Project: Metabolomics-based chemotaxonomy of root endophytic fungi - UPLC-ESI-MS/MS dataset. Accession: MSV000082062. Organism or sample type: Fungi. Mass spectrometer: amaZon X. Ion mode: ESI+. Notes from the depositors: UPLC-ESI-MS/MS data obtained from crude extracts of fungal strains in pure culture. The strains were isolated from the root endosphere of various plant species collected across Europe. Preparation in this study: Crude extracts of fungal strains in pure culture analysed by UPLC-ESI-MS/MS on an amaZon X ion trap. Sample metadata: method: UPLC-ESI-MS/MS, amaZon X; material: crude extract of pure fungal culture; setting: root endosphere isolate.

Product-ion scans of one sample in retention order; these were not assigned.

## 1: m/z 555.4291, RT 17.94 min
168.1146	5.1
171.0226	10.3
214.9110	6.0
258.9591	9.4
273.1163	7.1
282.0595	5.3
297.2410	6.1
319.0222	8.3
327.0540	12.1
361.1364	7.4
361.8867	6.7
371.2227	11.7
409.2471	5.3
413.2408	7.1
423.1156	14.6
449.2516	11.6
450.2191	13.2
457.1198	6.7
467.2626	31.7
480.7412	7.3
493.2372	8.3
494.1468	7.5
511.2278	100.0
512.1649	21.9
515.0333	7.4
525.5845	10.9
531.5863	22.2
532.4987	12.7
532.7372	6.8
533.0286	5.4
533.4725	14.4
534.6471	5.2
536.5425	12.8
544.9597	7.3
548.1464	5.9
553.2366	7.4

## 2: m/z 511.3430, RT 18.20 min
177.1248	17.2
225.0219	8.9
226.9282	13.1
227.2175	8.2
289.9904	10.5
301.0531	10.1
317.1547	15.7
335.1854	10.0
360.9606	10.0
379.0594	9.4
383.1471	18.2
418.2449	48.5
420.2325	18.1
423.3131	23.1
449.2620	15.7
454.8968	8.7
461.3402	9.6
463.1155	9.2
467.2523	100.0
468.1506	9.6
480.3030	23.4
484.3030	14.9
484.6884	11.3
485.0615	9.1
488.4905	9.5
490.0104	8.3
490.5913	12.3
492.0962	23.6
492.9294	9.0
493.1790	9.8
494.0500	8.9
496.1451	13.9
500.8687	10.0
509.4264	8.5

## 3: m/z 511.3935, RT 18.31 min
273.3031	9.8
274.2093	13.5
327.0945	27.3
334.9637	12.6
343.2281	10.4
379.1169	16.9
379.9620	12.4
395.1893	10.1
418.2716	12.4
423.1946	14.9
433.9284	13.5
446.0902	14.3
449.1111	18.0
450.7751	17.1
454.9593	9.9
461.2406	16.2
461.7413	15.6
464.7870	13.2
467.1562	100.0
468.0889	11.0
477.1851	13.5
478.2103	10.3
485.2185	12.0
486.3078	12.7
487.9571	13.6
489.5561	12.0
489.9611	13.7
491.1008	10.2
491.5008	12.6
492.2752	11.8
493.3597	29.0
495.0806	29.9
499.4598	13.3
501.4011	9.9
508.5535	11.6
509.1446	34.8

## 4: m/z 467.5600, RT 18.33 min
191.1152	18.7
227.0330	31.9
243.0844	15.4
263.1754	26.5
283.0740	18.5
300.2737	16.2
307.6780	16.8
321.9594	17.1
333.1202	14.3
335.0975	21.9
337.8851	14.8
339.2000	19.1
341.0787	14.7
358.2094	16.9
361.1156	24.9
362.1719	20.9
379.1781	16.9
385.9817	25.2
396.0843	13.6
405.1490	28.1
417.8386	14.7
419.2741	14.9
423.1628	100.0
424.2333	36.1
426.4926	18.9
426.7310	16.1
431.7406	18.3
437.8425	19.1
445.8447	30.0
447.2751	36.5
448.6730	13.8
449.1909	15.0
451.3351	28.9
457.2343	17.1
460.0675	14.1
465.1061	21.0

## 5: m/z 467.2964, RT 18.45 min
236.9293	34.8
261.0846	47.8
270.8990	49.7
281.0843	36.6
308.1826	40.7
335.1037	36.1
342.1156	33.2
346.3969	35.3
361.1241	29.0
367.0107	55.7
375.2386	31.1
376.6677	38.3
379.1614	77.9
385.3112	32.8
388.2022	37.3
405.2390	45.0
407.2093	36.1
420.1452	48.8
423.1176	61.3
423.3156	43.9
425.2663	83.2
425.7018	59.7
430.0540	29.8
435.4314	27.7
442.4849	62.8
444.9181	52.8
445.5443	30.4
448.2751	100.0
449.2829	33.0
450.0511	40.4
451.2098	33.8
457.4592	46.2
458.6776	45.5
465.2305	30.2

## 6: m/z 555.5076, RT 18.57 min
215.0843	29.3
219.0220	38.0
237.9282	16.4
336.7728	20.5
361.2597	16.5
362.9755	24.3
405.1032	20.7
405.4612	31.3
422.0262	17.5
423.1760	37.6
424.0541	17.8
432.1469	15.3
446.8615	19.1
450.1485	14.5
455.1755	63.0
455.9907	16.4
456.4014	15.9
471.2108	25.9
476.8364	27.4
493.2581	24.8
498.5534	17.4
508.1155	14.8
508.7083	17.0
509.6163	32.8
511.1474	100.0
511.4066	20.6
512.2007	42.0
513.9906	16.6
516.4281	21.2
521.4934	15.2
523.6782	30.0
524.8699	16.8
526.8240	38.9
534.3657	21.2
547.5162	32.7
553.6743	16.1

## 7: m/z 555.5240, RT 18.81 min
243.0074	10.3
346.0845	10.6
349.0653	9.8
361.0818	10.9
362.9475	11.5
365.7121	21.4
379.1994	15.5
386.4309	10.1
405.1949	15.6
413.4906	11.0
423.1580	12.8
449.2280	15.6
455.1496	12.2
455.9907	11.0
459.8656	14.7
467.0921	10.2
478.2508	11.0
481.2407	10.4
492.2929	20.0
493.1652	12.4
496.7908	25.9
497.7203	11.2
506.0572	24.8
507.9791	14.7
508.9839	10.1
509.7056	26.0
510.0859	13.5
510.7415	10.4
511.2097	100.0
512.0294	9.9
512.3300	21.1
525.5694	16.0
527.2146	16.9
532.7417	12.1
536.5594	9.7
537.1785	21.3

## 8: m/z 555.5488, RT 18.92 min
219.0220	16.4
243.0495	22.5
287.1102	21.8
317.2010	30.9
334.0680	22.2
361.0031	15.0
379.2718	19.7
421.1470	16.0
423.1836	21.3
434.0531	21.0
449.2050	60.7
455.2303	23.1
467.1468	43.3
490.1178	23.3
491.1284	24.5
491.3370	15.6
493.0829	36.3
495.0414	14.9
496.0343	21.1
497.2706	22.1
500.8354	17.9
504.7092	26.9
507.2406	17.4
510.6846	36.6
510.9849	19.2
511.2305	100.0
512.1940	95.0
524.9550	16.8
525.2134	25.2
526.8274	21.7
527.0916	17.5
527.3108	14.3
536.3814	27.1
537.3108	26.8
537.8346	20.5
538.6164	18.4

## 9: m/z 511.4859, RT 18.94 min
167.0531	11.7
258.1469	15.0
317.1173	14.5
328.8349	9.4
361.1548	12.0
379.0701	18.9
392.0963	16.0
405.1215	9.2
409.1469	9.7
421.6644	11.8
423.0400	8.9
424.1779	9.9
435.1562	12.0
436.1781	8.9
437.1981	11.3
438.2423	9.4
449.1631	19.9
450.8294	16.0
451.1817	12.7
465.9757	8.7
467.1959	100.0
480.3887	10.0
482.9514	13.1
483.1688	10.6
484.1813	24.5
485.3712	8.2
487.8231	17.3
489.1631	9.8
489.9550	8.3
491.4529	8.7
491.8199	22.3
492.1300	14.0
492.4291	8.4
493.2001	15.3
494.1707	17.7
497.3107	12.4

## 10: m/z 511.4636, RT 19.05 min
183.0936	36.5
405.0844	100.0
416.8968	29.0
423.3031	34.2
440.0218	88.9
444.0224	11.5
449.9601	85.4
453.2406	48.1
467.2405	62.1
468.9511	77.1
481.1159	45.0
485.0853	9.4
485.4109	8.5
488.0532	93.8
488.3364	4.8
492.2690	42.2
495.0221	23.1
497.0414	24.9
497.2562	5.4
498.4283	22.0
500.0842	25.0
500.5925	5.3
504.7091	43.6
505.9909	46.5
507.5650	30.0
508.0517	22.1

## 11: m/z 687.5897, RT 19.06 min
258.9906	32.6
405.1777	13.0
419.2415	26.9
489.1653	12.3
493.1780	19.7
511.1477	6.3
537.1154	27.2
568.5942	52.7
581.5535	72.1
597.4847	29.8
609.9287	99.7
624.4901	30.5
638.2092	42.1
640.7722	15.6
643.3966	8.8
644.4338	100.0
645.8654	33.1
658.7708	6.1
665.7092	45.5
668.8965	24.7
669.5216	20.9
672.4836	4.1

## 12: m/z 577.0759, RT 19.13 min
161.0217	24.5
172.9598	26.5
174.9592	24.0
176.9829	61.5
188.9928	33.2
214.9782	23.3
215.2463	28.4
220.8035	42.3
221.0755	38.2
233.0252	23.2
249.0845	51.6
274.7730	32.4
278.1636	50.9
283.1446	51.3
295.0992	45.2
297.1782	23.7
311.1469	23.6
339.1964	26.5
365.1155	23.3
376.2728	33.9
383.1470	31.8
401.0859	49.7
445.0738	40.3
471.1196	36.0
489.2866	100.0
496.5533	31.2
510.9308	23.5
523.1154	28.1
532.0842	43.6
532.6522	62.1
533.2063	86.1
542.1155	51.2
552.2718	26.5
559.2723	27.6
563.7003	36.9
567.5900	25.7

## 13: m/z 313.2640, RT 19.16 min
109.1456	75.0
121.1156	17.6
122.9933	49.5
125.1228	15.0
131.0668	29.3
133.1010	29.5
151.0229	21.4
162.9929	20.1
169.1002	21.4
172.2086	12.9
177.0531	18.8
187.1862	27.0
190.9908	19.6
215.1158	27.5
219.1157	19.8
225.9911	20.4
235.9904	31.4
238.0957	31.6
239.0986	100.0
240.9906	27.2
249.0452	23.0
253.2093	27.6
257.1713	91.8
258.0732	35.0
268.1270	20.3
268.9630	13.6
269.3358	44.3
275.2418	13.7
275.9595	15.2
289.7112	32.3
295.1227	40.9
296.1155	28.2
303.9906	20.1
308.7084	25.5

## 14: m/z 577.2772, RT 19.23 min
171.0641	24.1
177.0599	69.8
189.0668	23.2
194.8618	42.3
215.0577	65.8
221.1259	16.6
233.0469	48.7
239.1641	32.9
259.1466	17.7
283.1440	51.4
295.0344	22.9
309.0535	18.3
327.2097	20.7
340.1780	14.3
364.0258	17.8
401.1871	53.0
402.1469	18.7
427.2174	24.0
445.0849	18.8
489.0984	100.0
489.3113	27.9
489.8036	29.5
490.2098	15.0
513.7405	14.9
532.9897	93.2
533.2319	23.5
534.3394	18.7
551.0265	20.3
551.5845	23.5
558.8462	15.7
559.2292	42.2
560.1780	22.9
564.2094	34.2
565.0266	24.5
566.6780	18.3
568.2408	16.9

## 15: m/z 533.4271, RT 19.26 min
175.1113	43.5
177.0564	65.4
188.8348	26.2
189.0494	33.9
195.1320	20.2
207.2267	21.6
215.0669	30.3
215.2584	22.3
216.1187	38.3
220.0316	25.2
233.0732	42.1
239.1597	50.9
250.9931	31.7
283.0887	45.0
284.1340	29.5
285.9310	45.3
295.0229	45.9
295.1917	39.7
313.0842	29.2
339.1074	45.9
371.1372	51.1
383.1529	28.3
401.1650	56.7
406.1500	40.6
427.1574	58.1
428.0842	25.7
445.0538	31.1
445.2314	21.9
471.1809	24.2
489.1677	100.0
492.7718	20.9
510.2100	21.1
513.7705	55.9
515.0334	23.2
515.5773	80.0
529.6803	21.1

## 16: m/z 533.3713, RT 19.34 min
153.0844	11.9
173.1157	15.8
176.9464	30.4
177.1292	14.6
189.0129	50.0
215.0755	68.8
220.7803	19.5
221.0466	23.4
239.1209	52.8
258.9973	10.3
265.0167	24.3
283.0571	63.9
295.0689	19.7
307.1486	12.1
327.1633	13.5
339.1533	39.2
339.8655	12.0
357.1952	34.0
381.1782	17.6
383.1560	18.7
427.1948	29.5
427.9281	15.1
445.2226	100.0
447.1784	20.2
475.9280	12.1
487.8978	10.3
488.9620	16.0
489.2069	49.0
489.4189	30.7
490.2447	27.5
497.2720	13.7
500.9593	11.0
513.5399	19.9
514.5819	21.7
515.5488	13.2
529.8361	12.0
